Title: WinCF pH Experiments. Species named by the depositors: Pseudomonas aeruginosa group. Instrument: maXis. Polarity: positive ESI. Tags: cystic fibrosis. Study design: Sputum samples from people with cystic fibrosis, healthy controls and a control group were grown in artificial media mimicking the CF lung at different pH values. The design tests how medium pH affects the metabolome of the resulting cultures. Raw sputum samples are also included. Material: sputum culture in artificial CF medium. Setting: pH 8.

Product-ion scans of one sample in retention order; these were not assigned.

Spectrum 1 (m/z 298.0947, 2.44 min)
mz | relative abundance [%]
136.061 | 100
168.084 | 18
200.935 | 16
50.902 | 15
93.047 | 14
177.016 | 13
257.150 | 13
187.110 | 13
228.081 | 13
131.047 | 12
227.029 | 12
285.032 | 12
100.995 | 12
100.077 | 11
94.041 | 11
129.102 | 10
218.982 | 10
115.082 | 10

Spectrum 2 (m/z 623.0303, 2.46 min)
mz | relative abundance [%]
623.032 | 100
454.234 | 79
540.001 | 50
171.079 | 43
540.059 | 32
477.995 | 31
621.082 | 31
225.963 | 27
161.062 | 26
432.271 | 26
188.068 | 25
112.057 | 24
442.711 | 24
331.938 | 24
521.731 | 24
228.090 | 23
145.017 | 22
415.963 | 22

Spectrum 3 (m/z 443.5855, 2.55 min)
mz | relative abundance [%]
152.056 | 100
136.061 | 57
147.077 | 44
216.088 | 43
153.058 | 40
186.124 | 39
129.103 | 39
344.218 | 22
161.058 | 22
127.049 | 22
211.104 | 20
379.901 | 20
145.094 | 19
132.071 | 19
126.093 | 18
385.717 | 18
386.211 | 18
116.076 | 18

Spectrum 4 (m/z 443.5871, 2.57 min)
mz | relative abundance [%]
136.061 | 100
152.056 | 97
161.057 | 31
153.058 | 28
129.101 | 28
385.722 | 27
186.122 | 24
284.150 | 23
216.085 | 21
147.074 | 21
136.082 | 15
226.119 | 15
314.145 | 15
320.180 | 14
216.138 | 14
378.233 | 13
102.055 | 13
244.108 | 13

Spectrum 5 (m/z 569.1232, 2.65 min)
mz | relative abundance [%]
247.067 | 100
425.078 | 25
200.992 | 25
187.107 | 24
345.052 | 23
399.183 | 20
204.047 | 19
112.089 | 19
112.052 | 17
189.080 | 17
476.707 | 17
127.084 | 16
129.109 | 15
327.099 | 15
383.213 | 15
284.158 | 15
398.713 | 15
561.042 | 15

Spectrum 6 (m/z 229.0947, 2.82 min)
mz | relative abundance [%]
183.091 | 100
184.093 | 37
121.025 | 19
190.121 | 19
182.083 | 17
115.052 | 17
96.084 | 16
144.073 | 16
204.072 | 15
155.062 | 15
107.047 | 14
150.039 | 14
142.064 | 13
147.950 | 13
143.068 | 13
127.019 | 13
207.105 | 13
146.055 | 12

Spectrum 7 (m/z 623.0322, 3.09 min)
mz | relative abundance [%]
623.032 | 100
477.986 | 55
539.993 | 49
272.156 | 41
414.651 | 27
187.107 | 26
212.098 | 26
434.079 | 25
120.084 | 25
161.019 | 25
297.111 | 25
351.976 | 25
152.054 | 24
201.000 | 24
455.729 | 24
156.078 | 23
172.073 | 23
417.867 | 23

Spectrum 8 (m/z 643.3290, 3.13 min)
mz | relative abundance [%]
229.153 | 100
286.136 | 20
387.187 | 20
230.158 | 19
415.184 | 18
369.181 | 11
302.098 | 10
132.103 | 10
340.183 | 8
307.106 | 7
171.113 | 7
339.133 | 7
381.136 | 7
266.133 | 6
209.088 | 6
272.183 | 6
196.113 | 6
173.089 | 6

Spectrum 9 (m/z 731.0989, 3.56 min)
mz | relative abundance [%]
377.044 | 100
355.061 | 45
297.083 | 19
395.055 | 16
356.083 | 16
378.049 | 16
379.047 | 15
527.248 | 15
176.062 | 14
500.240 | 14
550.344 | 14
411.056 | 13
374.115 | 13
355.130 | 13
528.024 | 12
120.067 | 12
377.171 | 12
380.040 | 12

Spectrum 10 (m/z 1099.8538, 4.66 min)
mz | relative abundance [%]
540.912 | 100
538.914 | 55
542.911 | 49
541.919 | 25
539.918 | 14
543.915 | 13
562.898 | 13
541.967 | 9
489.297 | 9
564.909 | 8
540.980 | 7
908.084 | 7
542.988 | 7
561.899 | 6
516.215 | 6
544.903 | 6
560.896 | 6
542.047 | 4

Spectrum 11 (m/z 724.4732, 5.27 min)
mz | relative abundance [%]
437.193 | 100
438.196 | 31
310.264 | 18
296.139 | 10
142.937 | 9
311.164 | 9
135.006 | 8
360.277 | 8
466.142 | 8
146.982 | 8
353.201 | 8
392.305 | 8
566.891 | 8
232.109 | 8
397.944 | 8
455.067 | 8
610.939 | 8
270.987 | 8

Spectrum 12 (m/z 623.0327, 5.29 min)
mz | relative abundance [%]
540.000 | 100
623.038 | 96
437.189 | 53
370.032 | 33
477.980 | 33
540.924 | 33
176.997 | 32
311.939 | 31
429.301 | 31
147.061 | 30
221.075 | 30
191.043 | 29
385.208 | 29
378.828 | 29
496.004 | 28
540.061 | 28
441.996 | 28
530.242 | 28

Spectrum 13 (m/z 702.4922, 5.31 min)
mz | relative abundance [%]
288.288 | 100
184.073 | 64
289.292 | 24
415.212 | 5
321.238 | 5
290.295 | 5
250.956 | 3
286.271 | 3
288.349 | 3
288.921 | 3

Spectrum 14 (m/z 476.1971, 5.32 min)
mz | relative abundance [%]
337.204 | 100
338.209 | 30
319.189 | 28
355.218 | 20
136.918 | 16
214.962 | 15
337.262 | 15
119.083 | 14
107.087 | 12
160.072 | 11
337.148 | 11
181.058 | 11
335.168 | 11
116.005 | 10
336.169 | 10
251.162 | 10
177.130 | 10
184.075 | 10

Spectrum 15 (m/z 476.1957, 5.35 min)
mz | relative abundance [%]
337.204 | 100
355.212 | 31
136.923 | 24
319.193 | 23
320.195 | 22
107.085 | 18
119.088 | 14
338.201 | 14
150.105 | 12
151.112 | 12
354.255 | 12
245.264 | 11
311.223 | 11
314.729 | 11
339.214 | 11
214.004 | 10
304.229 | 10
361.240 | 10

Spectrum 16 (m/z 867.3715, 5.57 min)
mz | relative abundance [%]
453.168 | 100
454.172 | 34
455.170 | 21
437.197 | 6
426.481 | 5
424.193 | 5
384.654 | 5
312.905 | 4
367.143 | 4
663.628 | 4
244.260 | 4
337.930 | 4
414.930 | 4
357.145 | 4
203.213 | 4
659.287 | 4
431.945 | 3
174.129 | 3

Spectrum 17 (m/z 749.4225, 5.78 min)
mz | relative abundance [%]
437.192 | 100
438.192 | 21
335.218 | 11
333.211 | 9
439.188 | 8
437.249 | 7
337.233 | 7
453.164 | 6
136.122 | 6
361.273 | 6
147.083 | 6
315.195 | 6
337.108 | 6
66.055 | 5
204.991 | 5
336.230 | 5
334.235 | 5
452.214 | 5

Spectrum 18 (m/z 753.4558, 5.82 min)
mz | relative abundance [%]
437.193 | 100
438.195 | 22
339.245 | 20
338.302 | 18
387.309 | 16
439.198 | 14
184.073 | 13
337.238 | 12
119.095 | 10
417.437 | 10
342.156 | 9
199.147 | 9
321.250 | 9
430.266 | 9
311.245 | 9
407.931 | 9
335.209 | 8
387.345 | 8

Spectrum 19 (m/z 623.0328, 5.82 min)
mz | relative abundance [%]
623.030 | 100
437.192 | 59
457.986 | 42
475.217 | 34
558.029 | 32
415.968 | 30
540.001 | 30
546.022 | 28
133.103 | 27
393.965 | 27
357.198 | 24
363.288 | 24
351.060 | 23
257.122 | 22
324.373 | 22
612.764 | 22
211.031 | 21
337.243 | 21

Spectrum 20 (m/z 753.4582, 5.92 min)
mz | relative abundance [%]
437.192 | 100
339.248 | 35
438.192 | 26
387.288 | 21
338.297 | 19
337.236 | 17
365.272 | 17
368.024 | 15
105.109 | 15
489.210 | 15
364.103 | 14
411.166 | 14
342.219 | 14
437.252 | 14
177.127 | 13
304.787 | 13
445.254 | 12
524.268 | 12

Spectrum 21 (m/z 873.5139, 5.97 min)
mz | relative abundance [%]
437.191 | 100
438.195 | 33
459.306 | 20
430.296 | 17
577.522 | 14
543.312 | 13
208.004 | 11
210.007 | 11
525.101 | 11
387.142 | 11
104.109 | 10
460.315 | 10
362.288 | 10
601.304 | 9
856.593 | 9
330.864 | 9
384.295 | 9
401.170 | 9

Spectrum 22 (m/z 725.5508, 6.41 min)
mz | relative abundance [%]
361.271 | 100
666.484 | 48
184.075 | 28
362.274 | 25
542.486 | 25
364.258 | 19
187.113 | 16
203.180 | 16
492.367 | 16
584.677 | 15
363.280 | 14
340.144 | 14
291.231 | 14
199.069 | 14
725.550 | 13
583.513 | 13
133.085 | 12
149.135 | 12

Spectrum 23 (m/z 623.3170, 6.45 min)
mz | relative abundance [%]
283.019 | 100
443.251 | 92
357.062 | 75
623.315 | 71
133.085 | 56
477.989 | 52
184.118 | 46
184.074 | 43
318.000 | 43
539.988 | 43
346.246 | 41
469.320 | 41
284.298 | 40
298.937 | 39
177.000 | 38
321.209 | 38
321.240 | 38
621.495 | 38

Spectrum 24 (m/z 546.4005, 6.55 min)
mz | relative abundance [%]
184.071 | 100
133.084 | 56
247.205 | 40
321.238 | 28
292.232 | 26
291.235 | 25
121.066 | 24
294.206 | 23
435.257 | 17
544.392 | 16
135.106 | 15
131.070 | 15
278.211 | 15
117.069 | 15
125.000 | 13
311.167 | 13
88.909 | 13
105.107 | 13

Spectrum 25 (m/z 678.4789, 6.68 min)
mz | relative abundance [%]
133.085 | 100
291.229 | 92
177.110 | 57
165.091 | 49
184.071 | 48
292.231 | 40
247.206 | 35
273.216 | 35
131.069 | 26
209.118 | 26
309.193 | 24
221.135 | 21
335.256 | 20
289.208 | 17
359.201 | 17
289.257 | 16
323.257 | 16
399.204 | 15

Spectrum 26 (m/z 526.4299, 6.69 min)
mz | relative abundance [%]
184.072 | 100
133.085 | 34
465.234 | 24
301.135 | 13
177.113 | 12
185.075 | 11
242.287 | 10
341.305 | 9
155.008 | 8
173.021 | 8
327.202 | 7
169.199 | 7
449.328 | 7
146.058 | 6
71.987 | 6
58.090 | 6
197.099 | 6
260.162 | 6

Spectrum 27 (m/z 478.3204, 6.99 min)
mz | relative abundance [%]
478.319 | 100
463.117 | 10
246.180 | 9
265.278 | 9
261.713 | 8
293.290 | 7
164.925 | 7
355.262 | 7
163.033 | 7
327.268 | 7
100.078 | 7
266.296 | 6
375.197 | 6
181.099 | 6
461.374 | 6
207.125 | 6
105.066 | 6
132.103 | 6

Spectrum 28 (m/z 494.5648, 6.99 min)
mz | relative abundance [%]
494.564 | 100
184.071 | 24
270.312 | 20
108.085 | 18
109.064 | 16
260.983 | 15
393.243 | 14
206.073 | 14
322.343 | 14
232.082 | 14
324.781 | 13
179.180 | 13
140.067 | 12
157.083 | 12
162.052 | 12
300.951 | 12
159.113 | 12
370.346 | 12

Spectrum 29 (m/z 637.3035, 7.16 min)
mz | relative abundance [%]
184.072 | 100
581.241 | 99
525.178 | 38
637.303 | 26
177.111 | 18
270.311 | 18
526.173 | 18
260.909 | 16
582.244 | 16
321.243 | 15
377.271 | 14
337.272 | 14
374.881 | 14
295.216 | 13
347.261 | 13
173.113 | 13
291.970 | 13
351.175 | 13

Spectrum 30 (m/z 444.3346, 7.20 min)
mz | relative abundance [%]
444.332 | 100
383.450 | 14
122.103 | 10
315.124 | 10
304.177 | 9
334.027 | 9
259.166 | 9
136.078 | 9
275.113 | 9
137.135 | 9
158.096 | 9
343.216 | 9
84.888 | 8
132.082 | 8
337.137 | 8
155.106 | 8
134.098 | 8
184.069 | 8

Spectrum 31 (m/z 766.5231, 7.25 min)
mz | relative abundance [%]
184.071 | 100
467.369 | 30
589.481 | 19
185.077 | 16
468.361 | 15
581.427 | 12
186.078 | 11
627.522 | 11
589.608 | 11
607.488 | 11
608.481 | 10
195.005 | 10
440.334 | 10
590.504 | 10
725.525 | 10
348.216 | 9
379.277 | 9
587.457 | 9

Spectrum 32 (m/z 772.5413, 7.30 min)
mz | relative abundance [%]
184.072 | 100
387.290 | 18
164.012 | 15
185.080 | 11
594.495 | 10
633.567 | 10
124.088 | 10
633.605 | 10
104.111 | 10
631.569 | 9
635.551 | 9
476.296 | 9
146.109 | 8
247.161 | 8
729.510 | 8
412.263 | 8
118.085 | 8
147.112 | 8

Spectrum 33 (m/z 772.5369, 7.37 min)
mz | relative abundance [%]
184.073 | 100
185.076 | 14
729.526 | 12
494.555 | 11
495.391 | 8
184.107 | 7
387.288 | 7
659.290 | 7
303.158 | 7
340.294 | 7
729.483 | 6
757.563 | 6
769.570 | 6
337.260 | 6
125.002 | 6
487.198 | 6
138.100 | 6
164.008 | 6

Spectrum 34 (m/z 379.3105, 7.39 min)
mz | relative abundance [%]
379.309 | 100
217.077 | 7
251.045 | 7
166.154 | 7
179.111 | 7
133.071 | 7
147.117 | 6
249.221 | 6
130.154 | 6
161.132 | 6
182.085 | 6
161.092 | 6
354.970 | 6
184.069 | 5
299.191 | 5
188.028 | 5
270.313 | 5
345.843 | 5

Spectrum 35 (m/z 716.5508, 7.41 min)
mz | relative abundance [%]
184.071 | 100
503.307 | 55
133.085 | 53
177.113 | 40
221.135 | 32
575.495 | 22
574.490 | 19
98.123 | 19
264.262 | 19
184.976 | 18
327.210 | 17
504.305 | 16
149.133 | 16
299.166 | 16
311.254 | 16
716.548 | 16
617.500 | 16
206.119 | 15

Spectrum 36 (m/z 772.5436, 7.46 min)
mz | relative abundance [%]
184.074 | 100
185.077 | 16
631.514 | 10
387.303 | 10
390.274 | 9
772.535 | 8
631.555 | 8
146.108 | 7
633.579 | 7
184.123 | 6
302.944 | 6
303.096 | 6
145.099 | 6
585.321 | 6
132.096 | 6
301.268 | 6
635.723 | 6
164.005 | 5

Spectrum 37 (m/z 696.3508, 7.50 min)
mz | relative abundance [%]
184.072 | 100
581.239 | 57
659.293 | 39
637.305 | 30
552.539 | 23
270.317 | 23
261.153 | 17
158.960 | 15
563.497 | 14
166.095 | 13
337.027 | 13
337.273 | 13
340.188 | 13
151.051 | 13
164.006 | 13
176.028 | 13
399.181 | 13
164.079 | 13

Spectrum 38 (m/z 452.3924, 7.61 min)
mz | relative abundance [%]
133.085 | 100
177.111 | 31
239.143 | 26
151.095 | 22
89.059 | 21
184.072 | 21
382.344 | 19
111.083 | 15
152.098 | 14
339.210 | 14
173.076 | 13
152.067 | 12
257.268 | 12
120.086 | 12
189.172 | 12
420.361 | 12
134.088 | 11
374.334 | 11

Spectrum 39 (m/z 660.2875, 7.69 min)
mz | relative abundance [%]
660.288 | 100
379.282 | 74
267.122 | 63
521.455 | 51
184.072 | 43
323.194 | 38
518.340 | 33
640.314 | 33
378.345 | 33
230.121 | 29
305.259 | 29
419.364 | 28
521.622 | 26
121.064 | 25
133.071 | 25
192.006 | 25
264.268 | 25
380.277 | 23

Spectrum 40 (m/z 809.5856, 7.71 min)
mz | relative abundance [%]
184.073 | 100
185.076 | 17
749.503 | 12
625.522 | 12
809.584 | 12
146.982 | 11
366.149 | 9
627.526 | 7
628.539 | 7
173.081 | 5
626.502 | 5
204.084 | 5
603.530 | 5
806.889 | 5
242.960 | 4
146.859 | 4
524.305 | 4
278.176 | 4

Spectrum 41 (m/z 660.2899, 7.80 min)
mz | relative abundance [%]
660.288 | 100
323.183 | 97
267.122 | 57
520.504 | 51
264.268 | 50
379.283 | 45
184.072 | 38
416.182 | 35
323.223 | 31
280.258 | 29
471.232 | 29
503.495 | 28
324.190 | 25
433.187 | 24
521.508 | 22
435.156 | 22
640.335 | 22
218.100 | 21

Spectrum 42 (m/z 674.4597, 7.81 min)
mz | relative abundance [%]
267.120 | 100
323.183 | 98
311.257 | 68
433.182 | 65
489.249 | 37
415.175 | 33
324.188 | 30
471.233 | 29
527.297 | 25
268.124 | 24
312.257 | 20
533.489 | 16
379.242 | 15
107.050 | 15
434.189 | 14
184.074 | 14
490.247 | 12
374.286 | 11

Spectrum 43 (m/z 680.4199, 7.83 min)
mz | relative abundance [%]
680.421 | 100
581.240 | 24
184.071 | 22
678.432 | 21
582.243 | 19
637.299 | 17
581.294 | 14
321.297 | 14
640.497 | 13
536.509 | 12
387.191 | 12
525.171 | 11
215.183 | 10
152.061 | 10
340.360 | 10
375.250 | 10
292.296 | 10
433.153 | 10

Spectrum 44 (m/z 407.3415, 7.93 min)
mz | relative abundance [%]
407.339 | 100
184.074 | 30
264.267 | 25
121.100 | 17
111.118 | 14
128.097 | 11
166.062 | 11
149.131 | 11
405.286 | 11
405.230 | 10
183.084 | 10
401.306 | 10
346.990 | 10
212.996 | 9
313.268 | 9
405.378 | 9
143.009 | 9
305.301 | 9

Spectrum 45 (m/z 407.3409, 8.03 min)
mz | relative abundance [%]
407.341 | 100
184.072 | 15
125.001 | 5
264.266 | 4
268.288 | 3
188.003 | 3
252.088 | 3
371.298 | 3
123.122 | 3
164.934 | 3
169.067 | 2
292.296 | 2
148.085 | 2
291.264 | 2
237.105 | 2
262.248 | 2
182.081 | 2
390.372 | 2

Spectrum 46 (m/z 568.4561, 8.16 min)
mz | relative abundance [%]
298.309 | 100
568.458 | 38
104.109 | 33
184.072 | 32
566.420 | 31
299.314 | 30
197.081 | 27
135.110 | 24
286.312 | 23
258.101 | 22
424.388 | 22
183.100 | 21
187.078 | 21
311.297 | 20
317.245 | 20
169.096 | 19
181.123 | 19
314.208 | 18

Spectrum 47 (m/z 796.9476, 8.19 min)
mz | relative abundance [%]
184.072 | 100
794.529 | 66
204.084 | 41
794.579 | 29
735.447 | 24
794.598 | 21
366.143 | 16
440.331 | 14
351.153 | 13
409.305 | 13
337.276 | 13
444.248 | 12
659.607 | 12
359.266 | 12
183.905 | 11
420.276 | 11
179.130 | 11
569.222 | 11

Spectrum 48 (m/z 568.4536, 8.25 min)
mz | relative abundance [%]
298.307 | 100
568.455 | 51
299.312 | 25
286.313 | 24
184.074 | 17
197.079 | 16
230.094 | 16
287.319 | 14
425.390 | 14
247.242 | 13
143.106 | 13
104.109 | 12
452.481 | 12
109.104 | 12
298.161 | 12
553.488 | 12
550.569 | 12
566.418 | 11

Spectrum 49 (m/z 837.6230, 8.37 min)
mz | relative abundance [%]
184.072 | 100
185.076 | 15
575.500 | 5
651.534 | 5
186.077 | 5
204.089 | 5
837.620 | 4
479.270 | 4
653.542 | 4
341.306 | 3
208.003 | 3
494.560 | 3
576.508 | 3

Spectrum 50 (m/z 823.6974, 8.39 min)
mz | relative abundance [%]
423.344 | 100
184.073 | 56
424.346 | 16
264.265 | 15
646.609 | 14
628.610 | 11
282.274 | 9
425.347 | 8
185.078 | 8
453.369 | 7
464.912 | 7
422.108 | 7
495.566 | 7
425.287 | 7
173.075 | 6
186.084 | 6
283.290 | 6
265.991 | 6

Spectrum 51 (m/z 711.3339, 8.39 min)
mz | relative abundance [%]
184.073 | 100
185.076 | 82
186.078 | 46
424.342 | 21
178.883 | 19
340.236 | 17
133.089 | 16
338.390 | 15
188.099 | 14
566.537 | 14
138.054 | 14
135.115 | 13
300.341 | 13
382.291 | 13
587.541 | 13
597.214 | 13
654.274 | 12
164.930 | 12

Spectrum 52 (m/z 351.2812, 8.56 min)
mz | relative abundance [%]
184.071 | 100
136.916 | 9
113.054 | 9
175.174 | 9
125.001 | 8
335.256 | 8
116.101 | 8
186.173 | 8
337.316 | 8
109.099 | 8
124.121 | 8
349.266 | 7
49.909 | 7
123.116 | 7
99.062 | 7
228.114 | 7
291.135 | 7
280.256 | 6

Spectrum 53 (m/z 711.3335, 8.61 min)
mz | relative abundance [%]
184.073 | 100
185.078 | 45
186.078 | 43
573.485 | 18
653.273 | 14
597.221 | 13
273.703 | 13
327.948 | 11
376.340 | 11
598.226 | 11
141.910 | 10
173.154 | 10
294.124 | 10
371.304 | 10
286.314 | 10
291.199 | 9
115.998 | 9
298.095 | 9

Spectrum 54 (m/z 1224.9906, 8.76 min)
mz | relative abundance [%]
423.322 | 100
424.325 | 39
823.648 | 32
441.331 | 28
824.658 | 15
425.328 | 14
366.309 | 11
184.075 | 10
366.139 | 10
442.331 | 10
204.085 | 9
520.509 | 9
808.029 | 9
734.550 | 8
538.511 | 8
805.810 | 8
521.530 | 8
828.509 | 8

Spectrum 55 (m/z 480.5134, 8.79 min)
mz | relative abundance [%]
480.513 | 100
184.072 | 21
228.230 | 18
153.061 | 18
105.070 | 16
326.351 | 15
177.169 | 14
193.994 | 14
417.285 | 14
312.834 | 14
478.405 | 13
125.004 | 13
166.121 | 13
227.088 | 13
242.281 | 13
255.095 | 13
245.105 | 13
158.161 | 13

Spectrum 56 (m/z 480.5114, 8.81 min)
mz | relative abundance [%]
480.509 | 100
215.091 | 16
181.179 | 15
212.103 | 15
477.317 | 15
308.291 | 14
478.441 | 14
150.027 | 13
109.101 | 13
375.381 | 12
163.142 | 11
323.371 | 11
256.256 | 11
173.126 | 11
182.084 | 11
105.069 | 11
233.228 | 11
270.277 | 11

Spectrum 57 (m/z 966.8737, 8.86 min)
mz | relative abundance [%]
494.565 | 100
495.569 | 54
495.298 | 23
496.564 | 19
474.334 | 9
671.615 | 8
212.205 | 8
349.367 | 8
475.329 | 8
258.235 | 8
270.314 | 7
494.491 | 7
495.880 | 7
359.072 | 7
219.102 | 7
438.710 | 7
383.875 | 7
853.651 | 7

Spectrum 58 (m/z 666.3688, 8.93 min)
mz | relative abundance [%]
621.306 | 100
279.107 | 60
509.182 | 42
622.319 | 34
565.243 | 32
223.049 | 27
523.472 | 26
494.565 | 25
643.284 | 21
221.197 | 21
335.177 | 19
271.203 | 19
341.263 | 19
261.231 | 18
495.571 | 18
149.062 | 18
376.168 | 18
617.581 | 17

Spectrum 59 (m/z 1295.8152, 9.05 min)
mz | relative abundance [%]
675.517 | 100
679.365 | 58
676.524 | 28
680.361 | 27
184.071 | 14
618.529 | 14
677.516 | 14
787.594 | 12
675.619 | 11
786.589 | 10
675.312 | 9
788.630 | 9
682.623 | 9
676.171 | 9
535.528 | 8
671.428 | 8
672.475 | 8
460.285 | 8

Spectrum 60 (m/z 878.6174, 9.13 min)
mz | relative abundance [%]
536.502 | 100
537.507 | 70
494.569 | 44
603.536 | 35
495.568 | 31
577.517 | 30
518.487 | 26
519.488 | 22
699.559 | 22
809.416 | 21
556.518 | 16
184.069 | 16
698.548 | 16
337.265 | 16
252.268 | 15
502.332 | 15
539.538 | 15
461.378 | 15
